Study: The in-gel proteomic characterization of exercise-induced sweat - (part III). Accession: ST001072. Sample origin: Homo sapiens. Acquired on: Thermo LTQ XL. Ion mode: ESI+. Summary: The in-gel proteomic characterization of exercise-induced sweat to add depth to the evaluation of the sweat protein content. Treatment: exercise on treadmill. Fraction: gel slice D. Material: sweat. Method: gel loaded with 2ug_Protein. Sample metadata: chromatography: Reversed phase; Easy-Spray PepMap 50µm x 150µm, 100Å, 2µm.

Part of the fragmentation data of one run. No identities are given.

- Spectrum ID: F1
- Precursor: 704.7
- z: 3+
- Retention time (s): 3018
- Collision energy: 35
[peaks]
[845.5, 100]
[810.0, 48]
[423.2, 44]
[693.0, 40]
[687.2, 36]
[983.7, 35]
[927.0, 30]
[966.5, 26]
[686.3, 25]
[817.5, 19]
[494.3, 18]
[680.0, 17]
[753.3, 17]
[865.5, 16]
[624.3, 14]
[736.5, 14]
[658.2, 11]
[669.6, 11]
[1015.5, 10]
[802.6, 10]
[573.2, 10]
[873.7, 10]
[836.6, 10]
[744.6, 9]
[667.4, 9]
[615.4, 9]
[754.1, 9]
[636.9, 9]
[564.5, 9]
[760.0, 8]
[607.5, 8]
[955.2, 8]
[424.4, 8]
[944.7, 8]
[645.9, 8]
[585.6, 8]

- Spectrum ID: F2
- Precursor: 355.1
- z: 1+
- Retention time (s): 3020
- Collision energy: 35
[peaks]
[267.0, 100]
[285.0, 13]
[339.1, 5]
[337.1, 4]

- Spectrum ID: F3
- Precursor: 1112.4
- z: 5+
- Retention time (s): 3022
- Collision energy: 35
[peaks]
[1225.2, 100]
[1281.8, 70]
[959.4, 62]
[1201.9, 62]
[1171.5, 60]
[1053.4, 56]
[1253.6, 54]
[1196.4, 49]
[1438.1, 38]
[1343.6, 38]
[1221.2, 32]
[1201.1, 31]
[951.4, 26]
[1344.4, 25]
[932.4, 25]
[1259.0, 24]
[1045.6, 23]
[836.6, 22]
[1054.2, 21]
[1220.5, 21]
[1266.0, 20]
[758.4, 20]
[1191.9, 20]
[953.3, 20]
[1437.3, 19]
[1334.6, 19]
[1046.5, 18]
[1143.4, 17]
[779.2, 17]
[952.3, 17]
[1332.0, 16]
[1157.7, 16]
[1439.1, 16]
[1202.8, 16]
[1065.3, 15]
[1067.9, 15]

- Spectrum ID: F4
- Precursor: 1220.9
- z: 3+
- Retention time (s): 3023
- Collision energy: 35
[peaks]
[1128.5, 100]
[1441.3, 89]
[780.5, 77]
[1267.3, 60]
[943.6, 41]
[1359.7, 40]
[1079.4, 39]
[1432.6, 36]
[1291.8, 28]
[1057.5, 25]
[1129.5, 24]
[1744.2, 18]
[781.6, 16]
[1258.2, 16]
[1535.8, 16]
[1569.7, 15]
[1111.7, 15]
[1177.8, 15]
[1302.7, 15]
[1442.1, 14]
[1200.3, 13]
[1422.7, 12]
[1433.3, 12]
[1571.1, 11]
[1063.7, 11]
[1323.6, 11]
[1294.1, 10]
[1340.7, 10]
[1350.8, 10]
[1455.6, 9]
[1289.4, 9]
[961.0, 9]
[1283.3, 8]
[1202.6, 8]
[1427.4, 8]
[1807.8, 7]

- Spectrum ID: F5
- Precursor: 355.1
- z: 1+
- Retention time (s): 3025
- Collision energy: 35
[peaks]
[267.1, 100]
[285.0, 15]
[339.2, 4]

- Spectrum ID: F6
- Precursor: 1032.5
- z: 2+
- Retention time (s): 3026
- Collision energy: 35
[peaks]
[860.3, 100]
[1204.7, 60]
[1626.8, 53]
[1335.6, 35]
[1136.7, 35]
[1383.6, 32]
[681.4, 30]
[1017.9, 28]
[1205.5, 28]
[1015.8, 26]
[1091.5, 25]
[973.6, 24]
[928.5, 24]
[923.2, 23]
[1264.6, 23]
[1015.0, 23]
[1917.8, 19]
[1627.6, 18]
[438.1, 18]
[1790.7, 17]
[1595.8, 17]
[1092.6, 16]
[1789.7, 16]
[567.4, 16]
[861.3, 15]
[1497.8, 15]
[729.6, 14]
[782.6, 13]
[985.8, 13]
[800.5, 12]
[1324.3, 12]
[1448.8, 12]
[1006.2, 12]
[1282.5, 12]
[1079.4, 11]
[957.3, 11]

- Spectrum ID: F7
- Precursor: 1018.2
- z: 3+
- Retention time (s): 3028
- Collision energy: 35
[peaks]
[942.6, 100]
[1169.5, 59]
[1347.5, 49]
[716.5, 43]
[1233.8, 39]
[829.6, 39]
[1290.1, 36]
[1112.9, 36]
[1056.2, 36]
[588.4, 35]
[943.5, 35]
[1290.8, 32]
[475.3, 31]
[1056.9, 31]
[1281.3, 30]
[1440.1, 28]
[1567.4, 27]
[1404.6, 26]
[1000.8, 25]
[1103.7, 24]
[830.5, 24]
[1161.4, 23]
[1055.6, 23]
[1307.7, 21]
[1048.2, 19]
[717.7, 18]
[1282.1, 17]
[691.6, 17]
[1440.9, 17]
[1233.0, 17]
[1160.4, 16]
[925.4, 16]
[997.8, 15]
[1405.4, 15]
[1047.3, 15]
[1225.2, 15]

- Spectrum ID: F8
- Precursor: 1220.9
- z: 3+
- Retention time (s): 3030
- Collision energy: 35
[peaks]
[1128.6, 100]
[1441.4, 93]
[780.4, 78]
[1360.0, 59]
[943.5, 48]
[1267.4, 48]
[1432.8, 35]
[1129.6, 33]
[1057.5, 32]
[1302.9, 32]
[1079.5, 26]
[1442.3, 26]
[1569.8, 17]
[1291.7, 16]
[1258.7, 16]
[1120.3, 15]
[781.4, 15]
[1161.3, 15]
[1535.8, 14]
[1292.3, 14]
[1571.1, 14]
[1111.4, 12]
[1693.6, 12]
[1422.9, 12]
[1177.6, 11]
[1294.4, 11]
[1274.9, 10]
[1536.8, 10]
[1427.6, 10]
[1743.8, 10]
[1340.9, 9]
[1257.7, 9]
[1268.1, 9]
[1744.7, 9]
[944.6, 8]
[1063.4, 8]

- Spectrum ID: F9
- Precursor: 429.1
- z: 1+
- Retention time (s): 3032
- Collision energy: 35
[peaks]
[341.1, 100]
[410.7, 9]
[358.2, 6]
[411.4, 5]
[318.9, 5]
[358.9, 5]

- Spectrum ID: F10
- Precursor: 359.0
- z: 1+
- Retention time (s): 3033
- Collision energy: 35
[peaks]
[341.0, 100]
[270.1, 19]
[340.4, 16]
[269.0, 14]
[271.1, 9]
[326.9, 6]
[267.9, 5]
[318.0, 5]
[211.1, 4]
[313.0, 4]
[342.0, 4]

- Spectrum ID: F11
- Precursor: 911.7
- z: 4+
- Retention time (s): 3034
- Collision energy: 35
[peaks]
[955.4, 100]
[780.5, 49]
[883.4, 42]
[893.2, 34]
[1152.4, 32]
[844.6, 30]
[1111.7, 29]
[954.7, 28]
[896.1, 25]
[1208.8, 24]
[768.4, 24]
[886.1, 23]
[976.1, 21]
[1128.7, 21]
[839.4, 21]
[1335.0, 19]
[851.2, 18]
[1113.4, 17]
[894.6, 17]
[1002.4, 16]
[829.1, 16]
[1350.7, 16]
[1349.4, 16]
[1201.4, 15]
[1055.9, 15]
[928.4, 14]
[1107.8, 14]
[1096.0, 14]
[857.3, 14]
[714.1, 14]
[897.2, 14]
[1049.1, 13]
[1146.2, 13]
[1043.7, 13]
[1057.5, 12]
[776.7, 12]

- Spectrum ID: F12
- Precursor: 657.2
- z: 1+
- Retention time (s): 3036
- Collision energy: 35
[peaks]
[366.2, 100]
[639.4, 45]
[274.3, 35]
[638.5, 31]
[204.0, 28]
[640.4, 17]
[621.1, 16]
[543.0, 15]
[597.6, 13]
[563.0, 13]
[291.8, 12]
[611.2, 12]
[606.8, 8]
[365.5, 8]
[467.3, 7]
[614.6, 7]
[622.7, 7]
[642.1, 7]
[522.9, 6]
[582.4, 6]
[598.3, 6]
[572.3, 6]
[535.4, 6]
[561.2, 5]
[379.2, 5]
[637.1, 5]
[567.3, 5]
[647.9, 5]
[594.0, 5]
[197.2, 5]
[629.3, 5]
[628.2, 4]

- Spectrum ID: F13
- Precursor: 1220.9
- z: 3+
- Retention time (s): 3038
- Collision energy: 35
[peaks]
[1128.6, 100]
[1441.5, 76]
[780.4, 65]
[1267.4, 53]
[1079.5, 46]
[1057.5, 37]
[943.6, 33]
[1569.9, 27]
[1302.8, 25]
[1161.1, 24]
[1359.7, 21]
[1129.7, 21]
[1743.9, 21]
[1193.6, 20]
[1252.4, 19]
[1293.2, 18]
[1258.0, 18]
[1422.9, 17]
[1177.7, 16]
[1433.0, 15]
[1120.2, 14]
[1415.1, 13]
[1202.6, 13]
[1111.6, 13]
[1351.1, 13]
[1258.7, 12]
[1038.1, 12]
[1283.2, 12]
[1347.9, 12]
[1440.4, 11]
[1063.5, 11]
[1103.3, 11]
[1294.2, 10]
[1205.7, 10]
[457.4, 10]
[1157.5, 10]

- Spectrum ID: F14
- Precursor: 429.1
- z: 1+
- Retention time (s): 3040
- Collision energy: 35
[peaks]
[341.0, 100]
[319.0, 6]
[358.8, 6]
[411.1, 6]
[358.0, 5]

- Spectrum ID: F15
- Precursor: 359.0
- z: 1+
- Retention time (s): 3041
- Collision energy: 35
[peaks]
[341.0, 100]
[270.0, 23]
[340.3, 18]
[269.0, 13]
[271.1, 11]
[268.1, 7]
[317.9, 6]
[265.0, 6]
[286.8, 5]
[314.9, 5]
[358.7, 5]
[245.2, 5]
[339.0, 5]
[287.9, 5]
[327.1, 5]

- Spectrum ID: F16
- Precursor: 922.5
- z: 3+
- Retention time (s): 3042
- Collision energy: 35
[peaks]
[1296.1, 100]
[904.2, 57]
[1111.5, 48]
[1296.7, 39]
[1295.3, 35]
[900.1, 31]
[416.2, 28]
[1175.3, 22]
[850.2, 18]
[1238.7, 18]
[858.5, 18]
[905.8, 18]
[909.6, 17]
[1288.2, 17]
[1132.6, 17]
[1127.2, 17]
[1073.1, 16]
[969.5, 16]
[1188.8, 15]
[890.4, 15]
[888.1, 15]
[544.3, 14]
[904.9, 14]
[906.7, 14]
[1057.6, 14]
[981.0, 13]
[805.7, 13]
[1453.8, 13]
[1451.8, 13]
[862.4, 12]
[622.1, 12]
[786.9, 12]
[892.7, 12]
[875.6, 12]
[951.5, 12]
[755.2, 12]

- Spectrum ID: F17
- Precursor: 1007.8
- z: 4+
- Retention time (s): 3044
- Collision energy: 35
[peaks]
[1151.9, 100]
[897.4, 60]
[930.8, 52]
[1240.6, 49]
[1345.1, 46]
[943.3, 44]
[1152.8, 43]
[1234.7, 31]
[990.6, 29]
[1202.7, 27]
[1346.0, 25]
[930.0, 25]
[1125.1, 23]
[1090.5, 23]
[992.1, 23]
[1260.1, 22]
[994.9, 21]
[989.6, 20]
[1201.8, 19]
[918.8, 19]
[979.8, 19]
[891.1, 19]
[1404.5, 18]
[1126.0, 18]
[932.5, 18]
[896.8, 18]
[1340.7, 17]
[1163.9, 17]
[1226.8, 16]
[1119.4, 16]
[1223.6, 16]
[1068.7, 16]
[878.6, 15]
[900.0, 15]
[1323.5, 15]
[951.1, 15]

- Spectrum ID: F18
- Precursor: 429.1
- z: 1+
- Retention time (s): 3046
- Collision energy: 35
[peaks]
[341.0, 100]
[411.0, 8]
[358.8, 6]
[319.0, 5]
[358.2, 5]

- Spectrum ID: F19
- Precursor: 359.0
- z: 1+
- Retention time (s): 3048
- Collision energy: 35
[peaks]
[341.0, 100]
[270.0, 19]
[269.0, 13]
[268.0, 9]
[326.9, 9]
[271.1, 8]
[287.2, 6]
[314.8, 6]
[358.9, 5]

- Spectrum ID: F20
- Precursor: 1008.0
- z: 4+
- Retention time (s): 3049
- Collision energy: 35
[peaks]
[1240.4, 100]
[1151.8, 94]
[897.3, 86]
[930.3, 78]
[1152.9, 74]
[1125.6, 66]
[943.6, 63]
[1345.6, 56]
[1206.8, 54]
[931.1, 47]
[944.6, 37]
[769.1, 29]
[971.6, 29]
[1241.3, 29]
[891.4, 28]
[1202.6, 26]
[1336.6, 25]
[1090.8, 25]
[968.0, 25]
[1163.5, 24]
[1164.5, 24]
[1405.0, 24]
[809.4, 24]
[951.4, 23]
[1234.7, 23]
[1323.6, 23]
[1068.3, 22]
[989.9, 21]
[1201.8, 21]
[768.5, 21]
[990.6, 20]
[923.9, 20]
[932.4, 19]
[836.8, 19]
[1536.3, 18]
[839.9, 18]

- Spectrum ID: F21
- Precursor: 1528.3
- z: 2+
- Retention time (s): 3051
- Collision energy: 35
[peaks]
[1232.8, 100]
[1823.8, 84]
[1869.2, 31]
[1187.7, 21]
[726.3, 16]
[1233.9, 14]
[1825.2, 11]
[1500.7, 8]
[1806.0, 7]
[1984.2, 7]
[1577.9, 6]
[1332.0, 6]
[1509.9, 6]
[1786.7, 6]
[1494.7, 6]
[1213.5, 5]
[1329.8, 5]
[1458.3, 5]
[825.1, 5]
[1693.3, 5]
[575.1, 5]
[1399.8, 5]
[1188.6, 4]
[1593.7, 4]
[1711.0, 4]
[1578.8, 4]
[629.5, 4]
[1787.8, 4]
[611.6, 4]
[1780.2, 4]

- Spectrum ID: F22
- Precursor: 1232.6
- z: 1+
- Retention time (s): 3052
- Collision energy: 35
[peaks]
[1188.8, 100]
[1214.8, 37]
[1215.9, 33]
[1137.0, 26]
[1213.9, 24]
[1197.7, 20]
[1172.4, 17]
[408.1, 14]
[726.3, 14]
[682.2, 12]
[902.2, 11]
[1100.2, 9]
[780.2, 9]
[552.2, 9]
[1204.8, 9]
[669.3, 8]
[709.4, 8]
[666.4, 8]
[801.4, 8]
[1178.4, 8]
[807.6, 8]
[1180.6, 8]
[1135.7, 8]
[1203.6, 7]
[551.4, 7]
[534.5, 7]
[414.3, 7]
[943.8, 7]
[1195.7, 6]
[1137.8, 6]
[1212.5, 6]
[535.7, 6]
[1153.7, 6]
[1111.0, 6]
[997.6, 6]
[1170.7, 6]

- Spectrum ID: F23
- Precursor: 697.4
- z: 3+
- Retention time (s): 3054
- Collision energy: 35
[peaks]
[825.6, 100]
[441.3, 66]
[831.4, 65]
[769.1, 46]
[581.1, 41]
[930.6, 40]
[630.3, 31]
[899.2, 30]
[571.8, 30]
[816.7, 26]
[973.1, 19]
[554.3, 18]
[524.4, 18]
[890.2, 17]
[972.3, 15]
[1047.6, 15]
[679.2, 14]
[963.9, 14]
[717.4, 13]
[631.3, 12]
[829.6, 11]
[1043.7, 11]
[566.9, 10]
[832.6, 10]
[759.9, 10]
[680.2, 10]
[621.4, 9]
[294.2, 9]
[1160.8, 9]
[775.9, 9]
[811.6, 8]
[678.6, 8]
[931.7, 8]
[558.0, 7]
[1048.5, 7]
[442.4, 7]

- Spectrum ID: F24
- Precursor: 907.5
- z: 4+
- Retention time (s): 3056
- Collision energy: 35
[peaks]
[950.3, 100]
[780.4, 54]
[1200.9, 43]
[834.1, 29]
[857.6, 21]
[1144.2, 19]
[949.6, 19]
[1250.3, 14]
[1286.1, 13]
[1111.6, 13]
[943.7, 11]
[1145.0, 11]
[781.5, 11]
[1128.7, 11]
[1057.6, 10]
[800.9, 9]
[1201.8, 7]
[1079.6, 7]
[836.0, 7]
[1342.8, 7]
[1040.4, 6]
[763.1, 6]
[1058.7, 6]
[1424.9, 6]
[850.4, 6]
[827.9, 6]
[847.6, 6]
[472.4, 6]
[889.2, 6]
[1112.7, 5]
[892.3, 5]
[1251.1, 5]
[890.3, 5]
[1038.2, 4]
[986.1, 4]
[838.6, 4]

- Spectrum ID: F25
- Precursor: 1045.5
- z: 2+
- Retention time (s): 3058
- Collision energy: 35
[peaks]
[867.2, 100]
[831.4, 63]
[1373.8, 63]
[1027.7, 56]
[760.0, 53]
[1160.6, 50]
[1259.8, 50]
[1650.9, 46]
[441.4, 46]
[1649.9, 46]
[1114.6, 42]
[1184.4, 42]
[1798.1, 36]
[958.5, 36]
[1028.4, 35]
[1021.2, 34]
[1536.7, 33]
[1029.7, 33]
[1161.8, 33]
[768.8, 32]
[976.6, 31]
[811.5, 31]
[930.5, 30]
[1260.7, 29]
[931.6, 24]
[1026.2, 24]
[1115.7, 23]
[769.7, 23]
[981.2, 23]
[1241.8, 23]
[1374.8, 23]
[857.7, 22]
[1261.7, 21]
[1632.9, 20]
[919.7, 20]
[1173.3, 20]

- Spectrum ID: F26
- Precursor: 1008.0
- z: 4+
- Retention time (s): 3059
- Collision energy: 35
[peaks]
[1240.6, 100]
[1152.4, 74]
[897.3, 63]
[1068.4, 55]
[930.8, 44]
[1163.9, 38]
[930.1, 37]
[1206.9, 35]
[943.5, 32]
[1151.8, 30]
[1345.8, 25]
[1153.3, 23]
[1241.3, 22]
[1345.0, 22]
[990.6, 21]
[1125.0, 21]
[944.7, 20]
[926.5, 20]
[891.6, 18]
[994.8, 18]
[1395.2, 18]
[1126.2, 18]
[921.9, 17]
[768.7, 17]
[840.4, 17]
[1072.1, 16]
[1710.2, 16]
[1317.2, 16]
[836.7, 16]
[971.6, 15]
[979.1, 15]
[1405.2, 15]
[967.8, 14]
[1090.4, 13]
[1235.3, 13]
[1201.7, 13]

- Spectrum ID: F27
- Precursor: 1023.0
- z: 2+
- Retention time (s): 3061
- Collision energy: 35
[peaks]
[841.5, 100]
[1607.6, 46]
[992.8, 44]
[1117.7, 42]
[1898.9, 41]
[954.6, 40]
[1245.5, 36]
[1608.6, 36]
[1204.8, 36]
[438.1, 35]
[1364.8, 33]
[1091.2, 33]
[1900.0, 32]
[681.4, 30]
[955.7, 28]
[1006.8, 27]
[1004.9, 25]
[1005.8, 23]
[1316.5, 22]
[1576.7, 22]
[928.5, 21]
[991.7, 21]
[729.4, 21]
[567.6, 21]
[1001.5, 19]
[988.2, 19]
[1770.9, 18]
[978.9, 18]
[1092.1, 17]
[993.8, 17]
[1577.8, 17]
[1159.4, 16]
[963.4, 16]
[883.2, 15]
[1246.7, 15]
[936.4, 15]

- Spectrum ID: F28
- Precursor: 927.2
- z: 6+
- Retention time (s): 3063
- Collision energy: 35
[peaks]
[1201.5, 100]
[904.0, 56]
[858.7, 49]
[973.0, 42]
[780.2, 41]
[1157.8, 34]
[1182.3, 33]
[1144.6, 31]
[758.5, 31]
[1110.6, 29]
[968.5, 26]
[882.2, 25]
[1196.9, 24]
[911.5, 22]
[1138.8, 21]
[1179.9, 20]
[1008.7, 19]
[1130.1, 19]
[1143.8, 18]
[854.1, 17]
[957.6, 17]
[1000.1, 15]
[1179.3, 15]
[845.4, 15]
[1220.5, 15]
[1009.6, 15]
[1062.2, 14]
[1296.8, 13]
[900.2, 13]
[990.8, 12]
[1034.0, 12]
[897.3, 12]
[997.0, 12]
[1053.7, 11]
[379.8, 11]
[1138.1, 11]

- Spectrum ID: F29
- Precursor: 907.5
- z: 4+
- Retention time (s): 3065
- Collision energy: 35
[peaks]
[950.4, 100]
[780.4, 85]
[949.8, 80]
[1200.9, 56]
[834.1, 44]
[857.9, 28]
[943.8, 23]
[1057.4, 22]
[1250.3, 19]
[1343.6, 19]
[1424.6, 18]
[1144.1, 16]
[1128.5, 16]
[781.6, 16]
[1285.9, 15]
[1111.5, 14]
[800.6, 13]
[1144.7, 13]
[850.2, 11]
[888.9, 11]
[801.4, 11]
[889.9, 11]
[1201.9, 9]
[857.2, 8]
[763.2, 8]
[1080.7, 7]
[1251.2, 7]
[835.1, 7]
[1152.1, 7]
[1079.7, 7]
[886.2, 6]
[1342.9, 6]
[1030.4, 6]
[711.9, 6]
[472.3, 5]
[390.5, 5]

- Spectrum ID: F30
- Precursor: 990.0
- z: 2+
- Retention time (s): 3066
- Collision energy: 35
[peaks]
[1522.5, 100]
[953.7, 50]
[1238.7, 41]
[1026.5, 34]
[457.3, 33]
[953.1, 33]
[1107.2, 32]
[741.3, 32]
[840.5, 31]
[1066.4, 29]
[1523.3, 27]
[1155.4, 27]
[796.4, 25]
[971.8, 25]
[972.6, 24]
[1139.6, 24]
[1262.4, 22]
[1008.6, 22]
[904.9, 21]
[1296.7, 20]
[1423.8, 20]
[1227.9, 20]
[969.1, 20]
[1122.5, 20]
[841.6, 19]
[1211.9, 19]
[1252.0, 19]
[1052.6, 19]
[1035.6, 19]
[974.8, 18]
[1022.3, 18]
[1121.5, 18]
[1042.8, 18]
[1239.8, 17]
[762.7, 16]
[1274.3, 15]
